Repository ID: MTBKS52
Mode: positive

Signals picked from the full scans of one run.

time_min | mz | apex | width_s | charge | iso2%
15.02 | 542.539 | 3.8e1 | 5 | - | -
15.02 | 535.508 | 3.8e1 | 3 | - | -
15.02 | 183.974 | 2.7e1 | 6 | - | -
15.02 | 653.671 | 1.2e1 | 5 | - | -
15.02 | 564.540 | 7.3e1 | 6 | - | -
15.02 | 608.605 | 5.8e1 | 5 | - | -
15.02 | 512.524 | 5.5e1 | 3 | - | -
15.02 | 241.882 | 2.8e1 | 4 | - | -
15.02 | 615.552 | 2.0e1 | 3 | - | -
15.03 | 592.571 | 6.9e1 | 6 | - | -
15.03 | 500.488 | 2.3e1 | 4 | - | -
15.03 | 704.674 | 2.0e1 | 3 | - | -
15.04 | 524.512 | 8.4e1 | 7 | 1 | -
15.04 | 186.987 | 7.0e1 | 3 | - | -
15.04 | 634.621 | 4.9e1 | 3 | - | -
15.04 | 630.589 | 4.3e1 | 4 | - | -
15.04 | 478.437 | 2.9e1 | 12 | - | -
15.04 | 639.648 | 2.2e1 | 5 | - | -
15.04 | 502.428 | 1.8e1 | 3 | - | -
15.04 | 111.914 | 9.1e0 | 4 | - | -
15.05 | 520.481 | 6.9e1 | 17 | - | -
15.06 | 562.540 | 7.1e1 | 4 | - | -
15.06 | 137.963 | 3.6e1 | 18 | - | -
15.06 | 644.621 | 3.5e1 | 6 | - | -
15.06 | 533.491 | 3.3e1 | 4 | - | -
15.06 | 698.655 | 2.3e1 | 4 | - | -
15.06 | 519.491 | 2.1e1 | 10 | - | -
15.07 | 508.482 | 7.6e1 | 6 | - | -
15.07 | 145.957 | 6.4e1 | 6 | - | -
15.07 | 505.255 | 2.9e1 | 7 | - | -
15.07 | 456.445 | 1.6e1 | 4 | - | -
15.07 | 663.462 | 1.2e1 | 5 | - | -
15.08 | 138.977 | 5.2e1 | 5 | - | -
15.08 | 676.650 | 4.1e1 | 5 | - | -
15.08 | 224.992 | 2.3e1 | 6 | - | -
15.08 | 486.495 | 1.7e1 | 7 | - | -
15.08 | 622.619 | 6.1e1 | 2 | - | -
15.08 | 101.007 | 3.8e1 | 7 | - | -
15.08 | 549.534 | 3.4e1 | 3 | - | -
15.08 | 702.652 | 2.7e1 | 4 | - | -
15.08 | 573.510 | 1.9e1 | 4 | - | -
15.08 | 136.022 | 1.7e1 | 7 | - | -
15.09 | 115.964 | 6.4e1 | 15 | - | -
15.09 | 140.953 | 1.9e1 | 3 | - | -
15.09 | 354.936 | 1.7e1 | 6 | - | -
15.09 | 112.968 | 1.4e1 | 4 | - | -
15.10 | 578.557 | 7.3e1 | 5 | - | -
15.10 | 511.467 | 2.5e1 | 4 | - | -
15.11 | 466.426 | 3.4e1 | 3 | - | -
15.11 | 147.950 | 1.7e1 | 5 | - | -
15.12 | 536.509 | 8.8e1 | 5 | - | -
15.12 | 165.993 | 6.8e1 | 20 | - | -
15.12 | 608.614 | 6.7e1 | 6 | - | -
15.12 | 138.983 | 4.3e1 | 4 | - | -
15.12 | 547.494 | 3.1e1 | 5 | - | -
15.12 | 101.962 | 1.5e1 | 5 | - | -
15.13 | 586.538 | 4.1e1 | 5 | - | -
15.13 | 592.582 | 7.1e1 | 3 | - | -
15.13 | 146.986 | 3.7e1 | 3 | - | -
15.13 | 245.882 | 3.4e1 | 3 | - | -
15.13 | 454.432 | 2.8e1 | 4 | - | -
15.13 | 241.888 | 2.6e1 | 4 | - | -
15.13 | 207.019 | 1.9e1 | 5 | - | -
15.13 | 655.630 | 1.6e1 | 6 | - | -
15.14 | 100.961 | 2.9e1 | 7 | - | -
15.15 | 566.561 | 7.9e1 | 11 | - | -
15.15 | 588.555 | 5.4e1 | 6 | - | -
15.15 | 523.495 | 4.3e1 | 4 | - | -
15.15 | 678.692 | 2.9e1 | 4 | - | -
15.15 | 649.639 | 2.6e1 | 4 | - | -
15.16 | 508.479 | 8.4e1 | 5 | - | -
15.16 | 548.505 | 7.7e1 | 7 | - | -
15.16 | 469.443 | 1.5e1 | 3 | - | -
15.17 | 522.498 | 9.4e1 | 9 | - | -
15.17 | 100.011 | 7.8e1 | 17 | - | -
15.17 | 532.486 | 6.3e1 | 16 | - | -
15.17 | 498.488 | 5.4e1 | 4 | - | -
15.17 | 619.595 | 4.7e1 | 8 | - | -
15.17 | 518.474 | 4.3e1 | 7 | - | -
15.17 | 117.962 | 3.2e1 | 5 | - | -
15.18 | 630.590 | 5.1e1 | 2 | - | -
15.18 | 544.481 | 3.5e1 | 6 | - | -
15.19 | 512.516 | 6.3e1 | 4 | - | -
15.19 | 154.971 | 2.4e1 | 7 | - | -
15.19 | 101.967 | 2.3e1 | 5 | - | -
15.19 | 740.667 | 1.2e1 | 4 | - | -
15.19 | 568.567 | 7.0e1 | 12 | - | -
15.19 | 245.887 | 4.7e1 | 6 | - | -
15.19 | 670.615 | 3.5e1 | 3 | - | -
15.19 | 521.492 | 3.1e1 | 3 | - | -
15.20 | 534.496 | 8.1e1 | 7 | - | -
15.20 | 243.887 | 7.6e1 | 13 | - | -
15.20 | 616.582 | 5.4e1 | 7 | - | -
15.20 | 101.010 | 5.0e1 | 18 | - | -
15.20 | 663.685 | 2.5e1 | 3 | - | -
15.21 | 592.583 | 9.0e1 | 3 | - | -
15.21 | 484.478 | 4.5e1 | 7 | - | -
15.21 | 623.604 | 3.7e1 | 5 | - | -
15.23 | 608.609 | 7.7e1 | 7 | - | -
15.23 | 574.528 | 7.4e1 | 5 | - | -
15.23 | 621.615 | 4.5e1 | 5 | - | -
15.23 | 653.640 | 3.0e1 | 6 | - | -
15.23 | 543.537 | 2.2e1 | 2 | - | -
15.23 | 112.099 | 1.4e1 | 6 | - | -
15.23 | 338.355 | 1.4e1 | 4 | - | -
15.24 | 606.594 | 8.3e1 | 8 | - | -
15.24 | 110.018 | 6.1e1 | 17 | - | -
15.24 | 523.506 | 4.1e1 | 3 | - | -
15.24 | 625.621 | 3.4e1 | 5 | - | -
15.24 | 545.466 | 2.3e1 | 3 | - | -
15.24 | 498.498 | 6.2e1 | 10 | - | -
15.24 | 634.610 | 6.1e1 | 6 | - | -
15.24 | 537.523 | 5.8e1 | 6 | - | -
15.24 | 595.590 | 4.2e1 | 5 | - | -
15.24 | 631.569 | 2.3e1 | 6 | - | -
15.24 | 742.711 | 1.5e1 | 8 | - | -
15.25 | 100.011 | 8.1e1 | 22 | - | -
15.25 | 572.496 | 4.8e1 | 4 | - | -
15.25 | 583.600 | 4.8e1 | 4 | - | -
15.25 | 511.500 | 3.7e1 | 6 | - | -
15.25 | 689.675 | 2.3e1 | 5 | - | -
15.26 | 540.541 | 8.7e1 | 18 | - | -
15.26 | 646.632 | 5.6e1 | 6 | - | -
15.26 | 532.474 | 5.6e1 | 4 | - | -
15.26 | 535.499 | 5.2e1 | 10 | - | -
15.26 | 670.597 | 3.0e1 | 3 | - | -
15.26 | 704.698 | 2.7e1 | 5 | - | -
15.27 | 115.965 | 7.6e1 | 7 | - | -
15.27 | 589.548 | 3.6e1 | 6 | - | -
15.28 | 610.618 | 7.7e1 | 3 | - | -
15.28 | 466.410 | 4.5e1 | 10 | - | -
15.28 | 167.992 | 2.8e1 | 5 | - | -
15.28 | 557.501 | 2.2e1 | 3 | - | -
15.29 | 634.625 | 7.7e1 | 6 | - | -
15.29 | 618.588 | 6.6e1 | 4 | - | -
15.29 | 468.441 | 3.6e1 | 5 | - | -
15.30 | 620.610 | 8.3e1 | 4 | - | -
15.30 | 632.607 | 7.3e1 | 5 | - | -
15.30 | 142.994 | 5.8e1 | 5 | - | -
15.30 | 313.903 | 3.2e1 | 5 | - | -
15.30 | 114.014 | 3.1e1 | 8 | - | -
15.30 | 136.021 | 2.4e1 | 4 | - | -
15.30 | 494.465 | 5.6e1 | 6 | - | -
15.30 | 523.492 | 4.3e1 | 7 | - | -
15.30 | 117.960 | 3.0e1 | 9 | - | -
15.31 | 345.241 | 9.2e1 | 7 | - | -
15.31 | 628.581 | 4.2e1 | 7 | - | -
15.31 | 649.623 | 3.5e1 | 7 | - | -
15.31 | 642.570 | 3.3e1 | 6 | - | -
15.33 | 602.548 | 6.9e1 | 6 | - | -
15.33 | 630.610 | 5.9e1 | 5 | - | -
15.33 | 605.581 | 4.0e1 | 3 | - | -
15.33 | 672.623 | 3.8e1 | 5 | - | -
15.33 | 589.506 | 2.7e1 | 4 | - | -
15.33 | 302.912 | 2.5e1 | 5 | - | -
15.33 | 491.444 | 1.7e1 | 6 | - | -
15.34 | 508.487 | 9.1e1 | 12 | - | -
15.34 | 518.473 | 5.0e1 | 3 | - | -
15.34 | 178.996 | 2.6e1 | 8 | - | -
15.35 | 606.587 | 8.8e1 | 8 | - | -
15.35 | 621.616 | 4.4e1 | 4 | - | -
15.35 | 667.682 | 2.5e1 | 5 | - | -
15.36 | 492.448 | 4.2e1 | 15 | - | -
15.36 | 146.984 | 4.2e1 | 7 | - | -
15.36 | 125.971 | 1.9e1 | 4 | - | -
15.37 | 568.564 | 7.8e1 | 4 | - | -
15.37 | 512.520 | 6.3e1 | 5 | - | -
15.37 | 506.466 | 5.5e1 | 14 | - | -
15.38 | 563.530 | 4.9e1 | 4 | - | -
15.38 | 101.508 | 4.7e1 | 19 | - | -
15.38 | 651.616 | 3.6e1 | 8 | - | -
15.39 | 581.576 | 5.6e1 | 8 | - | -
15.39 | 700.649 | 3.1e1 | 5 | - | -
15.40 | 546.489 | 6.8e1 | 7 | - | -
15.40 | 567.567 | 5.9e1 | 4 | - | -
15.40 | 633.619 | 3.9e1 | 4 | - | -
15.40 | 575.518 | 3.5e1 | 4 | - | -
15.40 | 615.540 | 3.4e1 | 3 | - | -
15.40 | 472.491 | 2.0e1 | 4 | - | -
15.40 | 601.511 | 1.9e1 | 5 | - | -
15.40 | 102.089 | 1.2e1 | 4 | - | -
15.41 | 688.665 | 4.9e1 | 8 | - | -
15.41 | 570.579 | 3.8e1 | 5 | - | -
15.41 | 325.267 | 2.6e1 | 5 | - | -
15.41 | 534.498 | 9.2e1 | 16 | - | -
15.41 | 650.648 | 6.8e1 | 6 | - | -
15.41 | 165.995 | 5.9e1 | 5 | - | -
15.41 | 527.531 | 4.1e1 | 3 | - | -
15.41 | 583.601 | 3.9e1 | 6 | - | -
15.41 | 103.956 | 3.5e1 | 6 | - | -
15.42 | 508.480 | 7.7e1 | 5 | - | -
15.42 | 525.518 | 5.6e1 | 6 | - | -
15.42 | 243.884 | 5.4e1 | 4 | - | -
15.42 | 657.595 | 3.5e1 | 4 | - | -
15.42 | 513.528 | 3.5e1 | 9 | - | -
15.43 | 574.533 | 8.1e1 | 10 | - | -
15.43 | 560.507 | 6.9e1 | 4 | - | -
15.43 | 577.557 | 6.5e1 | 3 | - | -
15.43 | 383.274 | 4.8e1 | 4 | - | -
15.43 | 680.709 | 3.4e1 | 5 | - | -
15.43 | 114.015 | 3.0e1 | 6 | - | -
15.43 | 598.493 | 2.8e1 | 2 | - | -
15.44 | 512.512 | 8.4e1 | 3 | - | -
15.44 | 646.627 | 7.2e1 | 11 | - | -
15.44 | 664.675 | 6.6e1 | 7 | - | -
15.44 | 492.454 | 4.7e1 | 5 | - | -
15.44 | 533.478 | 2.8e1 | 7 | - | -
15.44 | 504.443 | 2.7e1 | 4 | - | -
15.45 | 728.680 | 2.4e1 | 3 | - | -
15.46 | 520.484 | 8.9e1 | 8 | - | -
15.46 | 624.635 | 7.3e1 | 6 | - | -
15.46 | 145.959 | 6.5e1 | 11 | - | -
15.46 | 561.517 | 4.6e1 | 8 | - | -
15.46 | 101.966 | 2.5e1 | 4 | - | -
15.46 | 650.634 | 8.5e1 | 5 | - | -
15.46 | 537.502 | 6.0e1 | 14 | - | -
15.46 | 115.966 | 5.1e1 | 17 | - | -
15.46 | 661.652 | 4.3e1 | 6 | - | -
15.46 | 519.475 | 2.9e1 | 4 | - | -
15.46 | 507.477 | 2.4e1 | 5 | - | -
15.46 | 529.543 | 2.1e1 | 6 | - | -
15.47 | 648.633 | 9.2e1 | 8 | - | -
15.47 | 662.650 | 7.3e1 | 3 | - | -
15.47 | 498.489 | 7.0e1 | 6 | 1 | -
15.47 | 661.637 | 4.9e1 | 5 | - | -
15.47 | 702.666 | 4.8e1 | 4 | - | -
15.48 | 565.546 | 7.9e1 | 5 | - | -
15.48 | 630.581 | 6.8e1 | 9 | - | -
15.48 | 651.652 | 4.8e1 | 7 | - | -
15.48 | 555.569 | 4.5e1 | 9 | - | -
15.48 | 527.513 | 3.1e1 | 4 | - | -
15.48 | 114.022 | 2.0e1 | 5 | - | -
15.49 | 113.014 | 8.8e1 | 7 | - | -
15.49 | 105.956 | 1.1e1 | 4 | - | -
15.50 | 620.613 | 9.4e1 | 11 | 1 | -
15.50 | 672.640 | 5.4e1 | 4 | - | -
15.50 | 146.989 | 3.3e1 | 2 | - | -
15.50 | 716.683 | 2.7e1 | 3 | - | -
15.51 | 563.530 | 7.1e1 | 6 | - | -
15.51 | 630.593 | 7.4e1 | 5 | - | -
15.51 | 619.604 | 5.4e1 | 4 | - | -
15.51 | 609.613 | 5.1e1 | 6 | - | -
15.51 | 502.427 | 1.5e1 | 5 | - | -
15.52 | 546.507 | 6.9e1 | 7 | - | -
15.52 | 664.657 | 6.8e1 | 6 | - | -
15.52 | 676.672 | 6.8e1 | 2 | - | -
15.53 | 623.636 | 6.3e1 | 6 | - | -
15.53 | 707.691 | 2.7e1 | 6 | - | -
15.53 | 485.465 | 1.7e1 | 5 | - | -
15.54 | 496.475 | 7.4e1 | 8 | - | -
15.54 | 631.596 | 4.6e1 | 6 | - | -
15.55 | 498.500 | 6.0e1 | 3 | - | -
15.55 | 518.464 | 3.5e1 | 4 | - | -
15.56 | 560.509 | 9.2e1 | 9 | - | -
15.56 | 520.477 | 7.2e1 | 12 | - | -
15.56 | 541.554 | 5.2e1 | 7 | - | -
15.56 | 675.653 | 3.8e1 | 7 | - | -
15.56 | 313.904 | 2.0e1 | 5 | - | -
15.56 | 113.964 | 1.9e1 | 8 | - | -
15.56 | 117.956 | 1.5e1 | 5 | - | -
15.57 | 690.675 | 5.3e1 | 2 | - | -
15.57 | 110.016 | 3.6e1 | 5 | - | -
15.57 | 715.703 | 1.8e1 | 3 | - | -
15.57 | 137.963 | 1.7e1 | 10 | - | -
15.57 | 636.639 | 9.4e1 | 8 | - | -
15.57 | 633.621 | 4.8e1 | 3 | - | -
15.57 | 686.677 | 4.4e1 | 4 | - | -
15.58 | 522.498 | 8.7e1 | 4 | - | -
15.58 | 563.543 | 6.3e1 | 4 | - | -
15.58 | 468.456 | 3.6e1 | 5 | - | -
15.58 | 601.558 | 3.3e1 | 4 | - | -
15.58 | 483.475 | 2.8e1 | 4 | - | -
15.58 | 742.701 | 2.7e1 | 4 | - | -
15.58 | 559.482 | 2.3e1 | 4 | - | -
15.58 | 471.475 | 2.0e1 | 6 | - | -
15.59 | 582.585 | 9.2e1 | 8 | - | -
15.59 | 614.564 | 7.6e1 | 9 | - | -
15.59 | 509.467 | 3.6e1 | 4 | - | -
15.59 | 393.288 | 1.9e1 | 3 | - | -
15.59 | 617.411 | 1.6e1 | 5 | - | -
15.59 | 101.960 | 1.1e1 | 4 | - | -
15.60 | 624.630 | 8.3e1 | 5 | - | -
15.60 | 223.991 | 7.5e1 | 14 | - | -
15.60 | 609.609 | 6.6e1 | 3 | - | -
15.60 | 494.472 | 6.4e1 | 11 | - | -
15.60 | 537.521 | 5.8e1 | 12 | - | -
15.60 | 558.492 | 5.3e1 | 11 | - | -
15.60 | 511.490 | 4.4e1 | 4 | - | -
15.60 | 599.525 | 3.2e1 | 4 | - | -
15.60 | 744.732 | 2.4e1 | 4 | - | -
15.60 | 224.984 | 1.7e1 | 5 | - | -
15.61 | 526.516 | 9.3e1 | 8 | - | -
15.61 | 565.546 | 8.4e1 | 11 | - | -
15.61 | 577.553 | 5.8e1 | 5 | - | -
15.61 | 689.655 | 3.6e1 | 7 | - | -
15.61 | 167.987 | 1.6e1 | 4 | - | -
15.62 | 384.350 | 8.0e1 | 4 | - | -
15.62 | 674.657 | 7.6e1 | 6 | - | -
15.62 | 638.654 | 7.1e1 | 8 | - | -
15.62 | 589.560 | 5.4e1 | 6 | - | -
15.62 | 645.613 | 3.7e1 | 4 | - | -
15.62 | 734.727 | 2.6e1 | 8 | - | -
15.62 | 574.524 | 9.3e1 | 7 | - | -
15.62 | 672.618 | 5.6e1 | 4 | - | -
15.62 | 544.489 | 4.3e1 | 6 | - | -
15.62 | 527.535 | 3.6e1 | 6 | - | -
15.63 | 649.639 | 5.6e1 | 10 | - | -
15.63 | 145.959 | 5.5e1 | 8 | - | -
15.63 | 521.480 | 3.5e1 | 4 | - | -
15.63 | 679.662 | 3.5e1 | 3 | - | -
15.63 | 103.956 | 2.4e1 | 7 | - | -
15.63 | 640.531 | 1.9e1 | 6 | - | -
15.64 | 650.644 | 8.1e1 | 3 | - | -
15.64 | 144.985 | 7.7e1 | 12 | - | -
15.64 | 680.694 | 5.1e1 | 4 | - | -
15.64 | 413.280 | 3.1e1 | 5 | - | -
15.65 | 496.481 | 7.4e1 | 12 | - | -
15.65 | 647.618 | 5.6e1 | 5 | - | -
15.65 | 500.496 | 2.3e1 | 5 | - | -
15.65 | 170.097 | 1.7e1 | 4 | - | -
15.66 | 605.569 | 7.1e1 | 6 | - | -
15.66 | 672.643 | 6.3e1 | 8 | - | -
15.66 | 617.569 | 6.3e1 | 5 | - | -
15.67 | 532.488 | 6.3e1 | 4 | - | -
15.67 | 535.489 | 5.2e1 | 5 | - | -
15.67 | 114.017 | 2.6e1 | 5 | - | -
15.67 | 752.704 | 1.8e1 | 6 | - | -
15.68 | 384.343 | 8.4e1 | 4 | - | -
15.68 | 595.590 | 6.6e1 | 9 | - | -
15.68 | 619.602 | 5.9e1 | 5 | - | -
15.68 | 525.500 | 5.3e1 | 4 | - | -
15.68 | 708.674 | 4.1e1 | 4 | - | -
15.68 | 716.695 | 3.9e1 | 4 | - | -
15.68 | 101.508 | 3.2e1 | 14 | - | -
15.68 | 158.967 | 2.6e1 | 4 | - | -
15.68 | 502.407 | 1.9e1 | 5 | - | -
15.68 | 630.599 | 7.5e1 | 4 | - | -
15.68 | 523.502 | 5.1e1 | 9 | - | -
15.68 | 146.982 | 4.0e1 | 7 | - | -
15.68 | 385.329 | 2.7e1 | 4 | - | -
15.69 | 662.642 | 9.1e1 | 3 | - | -
15.69 | 593.575 | 8.9e1 | 7 | - | -
15.69 | 560.515 | 8.9e1 | 12 | - | -
15.69 | 512.512 | 8.3e1 | 3 | - | -
15.69 | 670.609 | 5.1e1 | 6 | - | -
15.69 | 471.334 | 1.9e1 | 4 | - | -
15.70 | 558.517 | 5.5e1 | 4 | - | -
15.70 | 702.674 | 5.2e1 | 8 | - | -
15.70 | 704.703 | 4.9e1 | 5 | - | -
15.70 | 513.508 | 4.0e1 | 3 | - | -
15.71 | 648.629 | 9.1e1 | 6 | - | -
15.71 | 182.966 | 8.4e1 | 10 | - | -
15.71 | 629.571 | 4.5e1 | 4 | - | -
15.71 | 663.660 | 4.0e1 | 3 | - | -
15.71 | 557.490 | 2.9e1 | 4 | - | -
15.72 | 610.617 | 9.5e1 | 5 | - | -
15.72 | 609.607 | 6.2e1 | 2 | - | -
15.72 | 506.467 | 4.4e1 | 3 | - | -
15.72 | 226.955 | 3.8e1 | 13 | - | -
15.72 | 698.655 | 3.5e1 | 5 | - | -
15.72 | 507.468 | 2.8e1 | 6 | - | -
15.72 | 101.503 | 2.0e1 | 5 | - | -
15.73 | 551.529 | 7.2e1 | 5 | - | -
15.73 | 583.583 | 4.5e1 | 8 | - | -
15.73 | 482.472 | 4.5e1 | 4 | - | -
15.73 | 504.443 | 3.6e1 | 9 | - | -
15.73 | 743.657 | 2.0e1 | 5 | - | -
15.73 | 772.736 | 1.8e1 | 5 | - | -
15.73 | 450.403 | 1.4e1 | 4 | - | -
15.74 | 101.010 | 2.9e1 | 9 | - | -
15.74 | 731.698 | 2.4e1 | 5 | - | -
15.75 | 591.557 | 8.2e1 | 8 | - | -
15.75 | 658.624 | 6.9e1 | 6 | - | -
15.75 | 525.505 | 4.8e1 | 5 | - | -
15.75 | 470.467 | 4.3e1 | 4 | - | -
15.75 | 689.669 | 3.8e1 | 5 | - | -
15.75 | 716.686 | 3.3e1 | 3 | - | -
15.75 | 103.955 | 2.0e1 | 5 | - | -
15.76 | 141.983 | 7.4e1 | 3 | - | -
15.76 | 556.583 | 4.9e1 | 5 | - | -
15.77 | 664.666 | 9.2e1 | 8 | - | -
15.77 | 567.561 | 8.6e1 | 6 | - | -
15.77 | 628.566 | 6.8e1 | 6 | - | -
15.77 | 617.569 | 6.1e1 | 5 | - | -
15.77 | 597.570 | 4.9e1 | 5 | - | -
15.77 | 535.501 | 4.7e1 | 6 | - | -
15.77 | 243.880 | 4.2e1 | 5 | - | -
15.77 | 659.617 | 3.8e1 | 4 | - | -
15.77 | 529.394 | 2.8e1 | 3 | - | -
15.77 | 707.732 | 2.6e1 | 7 | - | -
15.77 | 727.645 | 2.4e1 | 3 | - | -
15.77 | 557.465 | 1.8e1 | 5 | - | -
15.77 | 183.963 | 1.7e1 | 3 | - | -
15.78 | 586.530 | 7.7e1 | 3 | - | -
15.78 | 495.454 | 2.3e1 | 5 | - | -
15.78 | 639.548 | 2.2e1 | 5 | - | -
15.78 | 399.310 | 1.9e1 | 7 | - | -
15.79 | 553.542 | 7.8e1 | 11 | - | -
15.79 | 512.517 | 7.6e1 | 6 | - | -
15.79 | 637.632 | 7.2e1 | 5 | - | -
